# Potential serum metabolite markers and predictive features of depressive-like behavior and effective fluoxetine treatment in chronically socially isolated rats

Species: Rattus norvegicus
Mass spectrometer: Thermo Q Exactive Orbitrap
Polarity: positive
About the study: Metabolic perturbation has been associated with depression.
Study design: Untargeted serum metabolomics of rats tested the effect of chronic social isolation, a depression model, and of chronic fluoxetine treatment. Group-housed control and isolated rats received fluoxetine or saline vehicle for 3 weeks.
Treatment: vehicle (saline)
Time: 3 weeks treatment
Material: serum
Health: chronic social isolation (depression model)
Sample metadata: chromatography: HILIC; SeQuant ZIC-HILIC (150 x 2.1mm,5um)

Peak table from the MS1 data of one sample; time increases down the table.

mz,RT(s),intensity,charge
93.045,141,2.3e4,-
144.982,145,1.3e6,-
231.133,145,3.5e5,-
454.209,145,2.2e5,-
134.081,145,1.7e5,-
125.071,145,1.4e5,-
269.149,145,9.4e4,-
387.139,145,8.4e4,-
182.985,145,7.5e4,-
147.091,145,6.9e4,-
82.052,145,4.5e4,-
172.096,145,3.9e4,-
256.100,145,3.7e4,-
369.351,145,3.0e4,-
147.983,145,2.9e4,-
116.070,148,1.3e6,1
110.060,148,7.4e5,-
217.118,148,6.2e5,-
190.016,148,6.1e5,-
261.144,148,4.2e5,-
440.194,148,2.8e5,-
238.106,148,2.8e5,-
198.076,148,2.3e5,1
146.081,148,2.3e5,-
484.220,148,1.6e5,-
351.016,148,1.4e5,-
223.144,148,1.3e5,-
648.378,148,9.0e4,-
235.089,148,8.4e4,-
241.154,148,8.1e4,-
112.075,148,6.6e4,-
209.092,148,6.2e4,-
189.123,148,5.9e4,-
390.149,148,5.4e4,-
157.097,148,5.2e4,-
132.055,148,5.2e4,-
175.107,148,5.1e4,-
108.081,148,4.5e4,-
368.125,148,3.0e4,-
389.135,148,2.9e4,-
475.334,151,5.0e5,-
281.149,151,2.5e5,-
167.073,151,2.4e5,-
202.107,151,1.1e5,-
96.044,151,1.0e5,-
126.055,151,5.6e4,-
236.058,151,4.4e4,-
328.320,151,2.8e4,-
214.107,151,2.5e4,-
151.086,151,2.3e4,-
120.065,151,2.2e4,-
165.102,151,2.0e4,-
608.384,154,2.0e5,1
307.074,154,1.8e5,-
264.143,154,1.6e5,-
162.076,154,1.0e5,-
161.092,154,1.0e5,-
250.147,154,9.7e4,-
140.070,154,9.6e4,-
245.113,154,8.8e4,-
498.288,154,6.6e4,-
131.081,154,5.7e4,-
627.533,154,5.4e4,1
151.075,154,3.8e4,-
260.149,154,3.4e4,-
184.096,154,3.3e4,-
86.060,158,1.6e6,1
331.986,158,3.8e5,-
329.988,158,3.0e5,-
168.076,158,1.6e5,-
267.097,158,1.4e5,-
626.461,158,1.3e5,-
183.076,158,6.3e4,-
126.066,158,5.6e4,-
111.055,158,4.2e4,-
138.091,158,4.0e4,-
114.055,158,3.4e4,-
220.081,158,3.4e4,-
373.134,161,4.3e5,-
132.047,161,3.3e5,-
108.048,161,2.4e5,-
90.037,161,2.1e5,-
375.130,161,2.1e5,-
429.371,161,1.5e5,1
120.081,161,1.3e5,-
210.148,161,1.1e5,-
212.149,161,7.6e4,-
204.123,161,3.5e4,-
131.089,161,2.4e4,-
97.039,161,2.3e4,-
147.076,164,1.4e6,-
129.066,164,7.2e5,-
598.430,164,4.1e5,1
127.039,164,3.1e5,-
405.371,164,1.9e5,-
652.475,164,9.4e4,-
180.102,164,8.8e4,-
255.112,164,6.8e4,-
227.102,164,6.1e4,-
166.086,164,5.9e4,-
480.212,164,5.1e4,-
244.117,164,4.3e4,-
141.113,164,4.3e4,-
123.080,164,3.6e4,-
83.072,164,2.9e4,-
251.084,168,9.9e5,-
240.078,168,7.6e5,1
132.102,168,7.0e5,-
144.065,168,4.5e5,1
255.133,168,4.1e5,-
245.095,168,3.6e5,1
206.102,168,3.5e5,-
181.097,168,1.7e5,-
152.070,168,1.7e5,-
171.084,168,1.6e5,-
301.175,168,1.3e5,-
176.091,168,1.3e5,-
147.055,168,1.2e5,-
167.073,168,1.2e5,-
228.195,168,1.2e5,-
188.091,168,1.1e5,-
229.118,168,9.4e4,-
174.076,168,7.4e4,-
220.118,168,7.3e4,-
186.076,168,6.5e4,-
142.086,168,3.9e4,-
338.341,168,3.8e4,-
87.055,168,2.8e4,-
195.112,171,1.2e6,-
414.130,171,8.7e5,1
64.016,171,4.0e5,-
213.123,171,3.8e5,-
208.096,171,2.3e5,-
168.065,171,2.2e5,-
148.039,171,2.0e5,-
170.117,171,1.7e5,-
154.086,171,1.2e5,-
83.055,171,1.2e5,-
114.066,171,9.9e4,-
217.117,174,1.2e6,-
104.107,174,9.5e5,1
84.057,174,7.9e5,-
166.049,174,7.0e5,-
60.045,174,6.3e5,-
466.315,174,4.4e5,-
98.060,174,3.1e5,-
88.112,174,7.0e4,-
130.049,178,1.6e6,-
163.058,178,6.0e5,-
114.037,178,3.6e5,-
454.209,181,1.2e6,-
749.203,181,1.1e6,1
153.069,181,8.4e5,-
238.133,181,6.7e5,-
145.031,181,6.5e5,-
238.068,181,5.1e5,-
237.105,181,3.6e5,-
495.652,181,1.3e5,-
554.153,184,1.1e6,-
115.053,184,1.0e6,1
167.039,184,2.3e5,-
128.057,184,1.3e5,-
238.119,188,1.5e6,-
116.061,188,9.4e5,-
154.077,188,9.0e5,-
168.080,188,8.5e5,-
138.994,188,6.5e5,-
143.085,188,6.2e5,-
144.093,188,5.7e5,-
177.046,188,4.8e5,-
237.091,188,4.4e5,-
248.083,188,4.3e5,-
416.109,188,4.1e5,-
101.037,188,3.9e5,-
142.023,188,2.9e5,-
168.035,188,2.6e5,-
155.081,188,2.5e5,-
130.065,188,2.4e5,-
60.274,188,2.3e5,-
157.088,188,2.2e5,-
142.077,188,2.0e5,-
192.057,188,1.8e5,-
154.041,188,1.7e5,-
89.038,188,1.4e5,-
142.065,188,1.3e5,-
239.089,191,1.6e6,-
60.023,191,1.5e6,-
115.054,191,1.4e6,1
153.069,191,1.4e6,-
129.070,191,1.3e6,1
140.026,191,1.2e6,-
141.010,191,1.1e6,-
130.077,191,5.2e5,-
118.065,191,5.0e5,-
137.014,191,4.6e5,-
83.057,191,4.4e5,-
143.007,191,4.4e5,-
172.088,191,3.6e5,-
144.056,191,2.7e5,-
116.007,191,2.7e5,-
